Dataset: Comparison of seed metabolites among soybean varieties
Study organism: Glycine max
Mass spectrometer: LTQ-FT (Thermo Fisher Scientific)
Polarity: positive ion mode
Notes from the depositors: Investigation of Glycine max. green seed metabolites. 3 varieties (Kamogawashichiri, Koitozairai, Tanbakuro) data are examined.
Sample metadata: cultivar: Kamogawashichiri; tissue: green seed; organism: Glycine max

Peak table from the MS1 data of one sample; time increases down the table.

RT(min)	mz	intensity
35.41	893.490	3.0e5
35.41	893.992	7.7e4
35.41	894.472	1.9e4
35.41	446.739	1.4e4
35.41	446.732	1.2e4
35.41	446.747	8.6e3
35.61	1009.503	9.7e3
35.69	476.277	2.4e4
36.15	715.556	1.2e4
36.24	235.181	1.3e4
36.46	380.032	9.7e3
36.50	235.181	1.5e4
36.73	810.917	1.3e4
37.21	518.324	1.1e5
37.21	518.334	1.5e4
37.48	235.180	1.6e4
37.55	478.293	1.0e5
37.55	478.277	1.6e4
37.55	926.553	1.5e4
37.59	597.304	1.5e4
37.66	449.266	1.5e4
37.91	235.180	1.6e4
38.03	519.327	1.5e4
38.07	518.324	5.8e4
38.10	235.181	1.3e4
38.13	497.311	1.3e5
38.13	515.322	7.7e4
38.13	532.348	5.4e4
38.13	1029.637	3.0e4
38.13	1046.663	2.5e4
38.13	353.269	1.3e4
38.13	515.333	1.2e4
38.13	1011.627	1.1e4
38.13	532.329	9.5e3
38.28	478.297	1.2e4
38.36	478.293	3.2e4
38.78	515.322	2.6e4
38.78	532.348	1.0e4
38.91	235.180	1.7e4
39.12	380.032	1.1e4
